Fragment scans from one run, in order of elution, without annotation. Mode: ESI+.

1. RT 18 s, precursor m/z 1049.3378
'163.0603': 2
'362.0973': 11
'365.1055': 100
'366.1093': 15
'367.1100': 3
'533.1563': 3

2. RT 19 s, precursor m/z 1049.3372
'362.0977': 10
'365.1054': 100
'366.1087': 13
'367.1100': 3
'533.1551': 3

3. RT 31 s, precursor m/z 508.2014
'120.0807': 100
'121.0840': 7
'131.0486': 5
'149.0607': 8
'166.0858': 85
'167.0910': 13
'219.0289': 6
'229.0284': 6
'267.1216': 5
'347.0966': 13

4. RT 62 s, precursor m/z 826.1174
'146.0655': 2
'188.0704': 30
'189.0723': 4
'205.0974': 13
'209.0781': 3
'622.0306': 100
'623.0335': 15
'644.0030': 2

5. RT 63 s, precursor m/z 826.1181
'188.0704': 43
'189.0735': 7
'205.0979': 6
'622.0296': 100
'623.0292': 16
'644.0059': 2

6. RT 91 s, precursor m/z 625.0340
'393.9708': 2
'455.9881': 2
'475.9935': 2
'477.9893': 5
'540.0070': 12
'558.0158': 4
'622.0289': 100
'623.0316': 19

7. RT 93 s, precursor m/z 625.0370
'393.9714': 3
'455.9879': 2
'475.9936': 3
'477.9896': 5
'540.0060': 12
'558.0166': 4
'622.0290': 100
'623.0322': 20

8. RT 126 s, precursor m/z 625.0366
'393.9707': 3
'455.9884': 2
'475.9946': 3
'477.9897': 4
'540.0057': 11
'558.0165': 4
'622.0288': 100
'623.0320': 19

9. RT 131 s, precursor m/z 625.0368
'393.9712': 3
'455.9871': 2
'475.9935': 2
'477.9891': 5
'540.0055': 12
'558.0154': 4
'622.0286': 100
'623.0308': 20

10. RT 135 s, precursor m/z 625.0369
'393.9708': 2
'475.9948': 3
'477.9904': 5
'540.0063': 12
'558.0173': 4
'622.0288': 100
'623.0316': 19

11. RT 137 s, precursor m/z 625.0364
'393.9709': 2
'455.9878': 2
'475.9947': 3
'477.9900': 4
'540.0059': 11
'558.0168': 4
'622.0292': 100
'623.0322': 19

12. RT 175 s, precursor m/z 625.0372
'393.9715': 3
'455.9882': 2
'475.9944': 2
'477.9893': 5
'540.0062': 11
'558.0163': 4
'622.0286': 100
'623.0316': 21

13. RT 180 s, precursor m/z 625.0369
'393.9705': 3
'455.9874': 2
'475.9926': 2
'477.9884': 4
'540.0058': 11
'558.0159': 4
'622.0286': 100
'623.0314': 20

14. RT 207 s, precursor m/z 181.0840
'108.0029': 17
'123.0796': 19
'135.0138': 50
'136.0217': 100
'139.0067': 13
'150.0026': 12
'163.0324': 20
'164.0405': 73
'165.0430': 12
'179.0641': 87

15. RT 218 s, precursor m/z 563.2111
'203.0516': 8
'204.0742': 8
'246.0711': 6
'267.1198': 8
'322.0965': 7
'365.1190': 7
'475.1035': 6
'507.2278': 6
'561.1931': 31
'563.2092': 100

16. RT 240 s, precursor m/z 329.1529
'167.0598': 20
'185.0706': 16
'211.0868': 51
'235.0884': 9
'237.1036': 9
'239.0805': 46
'247.0875': 13
'265.0965': 10
'283.1091': 100
'284.1105': 14

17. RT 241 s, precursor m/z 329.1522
'167.0602': 37
'185.0707': 23
'211.0867': 38
'235.0874': 18
'239.0816': 27
'247.0873': 34
'265.0989': 9
'283.1075': 100
'284.1086': 12
'311.1370': 9

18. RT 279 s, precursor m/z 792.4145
'86.0974': 9
'185.0929': 20
'225.1240': 20
'243.1342': 19
'253.1179': 14
'254.1141': 13
'272.1246': 9
'356.2179': 16
'437.2033': 100
'438.2063': 22

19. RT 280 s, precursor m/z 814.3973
'193.0834': 1
'437.2031': 1
'473.2295': 2
'621.3224': 3
'644.0217': 1
'667.3302': 12
'668.3358': 5
'785.3845': 2
'796.3821': 3
'814.3960': 100

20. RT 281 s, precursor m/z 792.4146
'86.0966': 13
'157.0985': 10
'185.0925': 14
'225.1270': 16
'243.1348': 22
'254.1163': 12
'272.1232': 11
'356.2209': 11
'437.2020': 100
'438.2058': 26

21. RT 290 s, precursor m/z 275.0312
'108.0445': 35
'109.0466': 5
'136.0227': 4
'167.9932': 100
'168.9946': 5
'169.9887': 4
'213.0492': 23
'214.0495': 4
'241.0383': 4
'255.0600': 4

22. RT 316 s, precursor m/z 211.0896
'140.0490': 7
'150.0671': 5
'153.0227': 5
'166.0646': 6
'167.0610': 14
'168.0679': 8
'169.0761': 100
'170.0804': 12
'193.0760': 88
'211.0880': 93

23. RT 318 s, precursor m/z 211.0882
'115.0554': 7
'166.0686': 6
'167.0608': 30
'169.0759': 100
'170.0795': 14
'185.0701': 7
'192.0690': 12
'193.0760': 83
'194.0806': 9
'211.0868': 65

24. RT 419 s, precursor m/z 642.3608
'123.0413': 21
'123.0798': 11
'188.0924': 43
'197.0773': 11
'223.0964': 12
'323.1466': 12
'339.2908': 100
'340.2939': 15
'540.3098': 15
'558.3174': 26

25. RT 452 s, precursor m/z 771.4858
'123.0420': 5
'181.0827': 3
'197.0798': 2
'211.0943': 2
'221.1171': 2
'279.1170': 2
'283.1155': 2
'291.1593': 2
'311.1452': 2
'771.4873': 100

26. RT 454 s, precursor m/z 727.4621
'123.0422': 1
'137.0596': 2
'179.0677': 1
'193.0841': 1
'197.0765': 2
'237.1108': 1
'253.1062': 1
'323.1451': 1
'397.1837': 1
'727.4615': 100

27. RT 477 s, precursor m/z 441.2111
'123.0419': 100
'123.0810': 40
'179.0695': 41
'193.0850': 32
'195.0999': 62
'209.0774': 63
'235.1322': 34
'237.1095': 36
'283.2630': 36
'340.3238': 42

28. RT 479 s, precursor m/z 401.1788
'107.0856': 8
'119.0847': 7
'123.0433': 20
'123.0798': 7
'137.0564': 5
'179.0692': 4
'197.0808': 12
'211.0939': 6
'255.1199': 5
'399.3095': 100

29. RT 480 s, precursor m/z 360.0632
'121.1049': 4
'123.0782': 4
'224.0410': 84
'225.0446': 18
'226.0486': 4
'257.0210': 50
'258.0235': 8
'259.0186': 6
'358.3705': 4
'360.0627': 100

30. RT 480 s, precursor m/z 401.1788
'97.0668': 12
'109.1042': 18
'123.0429': 12
'127.0769': 8
'181.0797': 11
'184.0737': 10
'195.1008': 8
'197.0802': 28
'255.1258': 11
'399.3085': 100

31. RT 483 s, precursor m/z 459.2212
'122.0371': 7
'123.0420': 20
'124.0443': 6
'137.0582': 8
'164.0818': 6
'179.0674': 6
'197.0772': 15
'209.0798': 9
'329.1609': 6
'457.3519': 100

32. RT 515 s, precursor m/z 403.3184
'109.0655': 9
'121.0624': 10
'123.0424': 15
'137.0572': 15
'165.0515': 12
'171.1421': 17
'181.0837': 11
'197.0778': 17
'255.1201': 12
'403.3204': 100

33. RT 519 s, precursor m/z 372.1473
'166.9870': 9
'167.9933': 7
'191.1441': 21
'260.0210': 45
'261.0228': 6
'262.0161': 5
'316.0835': 100
'317.0855': 17
'318.0778': 8
'372.1437': 74

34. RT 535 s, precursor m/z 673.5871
'137.0565': 23
'193.0829': 27
'197.0777': 23
'209.0798': 31
'237.1100': 25
'326.3064': 67
'329.1578': 22
'348.2882': 100
'349.2916': 36
'385.1875': 20

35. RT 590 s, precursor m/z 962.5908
'137.0566': 2
'197.0783': 2
'237.1116': 2
'267.1244': 2
'295.1514': 2
'681.3478': 8
'682.3495': 2
'683.3618': 8
'684.3635': 3
'962.5903': 100

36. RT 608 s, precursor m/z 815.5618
'123.0416': 3
'184.0738': 100
'185.0772': 6
'209.0782': 2
'253.1057': 2
'813.6830': 2
'815.5601': 51

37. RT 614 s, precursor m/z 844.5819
'123.0414': 6
'184.0728': 4
'197.0781': 3
'209.0773': 3
'211.0956': 3
'223.0959': 3
'237.1102': 3
'255.1204': 3
'267.1228': 2
'844.5821': 100

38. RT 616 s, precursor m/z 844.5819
'123.0420': 6
'137.0578': 3
'197.0812': 3
'209.0792': 3
'211.0938': 2
'253.1064': 2
'415.1922': 2
'455.2229': 2
'563.3770': 2
'844.5822': 100

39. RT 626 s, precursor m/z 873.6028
'123.0415': 3
'137.0586': 2
'181.0870': 2
'195.1003': 2
'197.0790': 2
'209.0778': 2
'251.1280': 2
'441.2105': 2
'563.3788': 2
'873.6021': 100

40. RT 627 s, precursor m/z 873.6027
'123.0418': 2
'137.0578': 2
'197.0776': 2
'209.0783': 1
'223.0931': 1
'237.1105': 1
'253.1021': 1
'267.1226': 1
'679.4596': 2
'873.6014': 100

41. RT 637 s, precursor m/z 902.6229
'123.0431': 2
'137.0576': 2
'181.0866': 2
'197.0788': 3
'237.1103': 2
'253.1046': 2
'311.1466': 1
'679.4661': 2
'737.5036': 2
'902.6246': 100

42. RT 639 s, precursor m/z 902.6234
'123.0426': 2
'195.0984': 2
'197.0799': 2
'209.0792': 1
'223.0920': 2
'389.2545': 2
'563.3770': 2
'679.4611': 2
'795.5452': 1
'902.6238': 100

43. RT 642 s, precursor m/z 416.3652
'97.0652': 3
'123.0425': 4
'123.0816': 5
'150.0681': 22
'151.0756': 100
'152.0815': 15
'177.0913': 8
'191.1071': 23
'205.1212': 3
'416.3651': 30

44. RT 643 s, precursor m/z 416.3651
'122.0729': 3
'123.0807': 5
'150.0674': 19
'151.0755': 100
'152.0805': 13
'177.0913': 7
'191.1068': 21
'192.1105': 3
'205.1221': 4
'416.3651': 22

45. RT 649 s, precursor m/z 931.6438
'117.0916': 2
'123.0415': 1
'237.1094': 2
'447.2921': 1
'505.3386': 1
'621.4196': 2
'622.0272': 1
'737.5057': 1
'795.5388': 2
'931.6434': 100

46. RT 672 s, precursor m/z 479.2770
'109.1026': 23
'123.0433': 29
'123.0811': 29
'193.0858': 19
'224.1191': 18
'225.1254': 21
'237.1095': 26
'251.1261': 20
'295.1508': 18
'479.2814': 100

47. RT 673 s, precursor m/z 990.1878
'117.0909': 2
'157.1254': 2
'505.3361': 2
'622.0259': 4
'679.4594': 3
'737.4987': 2
'738.5126': 2
'795.5425': 3
'912.6192': 2
'990.1879': 100

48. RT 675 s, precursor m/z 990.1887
'117.0906': 2
'175.1321': 2
'563.3799': 3
'621.4139': 2
'622.0306': 5
'679.4557': 1
'737.4999': 2
'795.5482': 2
'854.5936': 1
'990.1884': 100

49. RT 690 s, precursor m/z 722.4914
'439.2039': 15
'495.2668': 78
'496.2702': 25
'551.3290': 100
'552.3328': 37
'607.3917': 92
'608.3947': 38
'663.4534': 61
'664.4568': 32
'685.4363': 26

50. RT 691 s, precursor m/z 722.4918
'439.2043': 16
'495.2669': 88
'496.2706': 27
'551.3291': 100
'552.3327': 38
'607.3917': 90
'608.3946': 38
'663.4546': 63
'664.4580': 29
'685.4366': 26

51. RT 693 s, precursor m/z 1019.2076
'175.1344': 2
'355.1733': 2
'355.2151': 2
'621.4124': 2
'622.0334': 9
'679.4569': 2
'795.5434': 4
'853.5841': 3
'911.6224': 2
'1019.2099': 100

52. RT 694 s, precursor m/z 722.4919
'439.2039': 18
'495.2666': 91
'496.2703': 30
'551.3290': 100
'552.3317': 36
'607.3918': 87
'608.3950': 36
'663.4538': 54
'664.4577': 27
'685.4355': 25

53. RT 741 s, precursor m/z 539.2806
'123.0419': 27
'237.1081': 23
'251.1266': 15
'281.2957': 16
'282.2790': 100
'283.2826': 21
'295.1498': 18
'299.3048': 19
'311.1467': 16
'537.2574': 22

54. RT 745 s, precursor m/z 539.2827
'123.0424': 47
'181.0822': 32
'235.1313': 23
'237.1119': 22
'251.1247': 24
'281.2940': 24
'282.2790': 100
'293.1737': 21
'295.1493': 34
'299.3048': 22

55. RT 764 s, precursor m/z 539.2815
'123.0428': 47
'181.0841': 32
'223.0989': 27
'235.1288': 26
'237.1098': 45
'251.1248': 24
'267.1186': 27
'277.1388': 24
'282.2799': 100
'295.1496': 26

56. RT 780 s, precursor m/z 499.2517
'123.0418': 100
'137.0583': 39
'181.0842': 58
'195.0986': 39
'197.0800': 35
'223.0940': 31
'237.1105': 40
'253.1054': 41
'311.1434': 29
'497.2711': 27

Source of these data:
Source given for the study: food metagenome
Mass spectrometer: maXis
Run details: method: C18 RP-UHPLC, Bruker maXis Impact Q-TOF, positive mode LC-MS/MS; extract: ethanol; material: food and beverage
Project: Global Foodomics dataset 3500
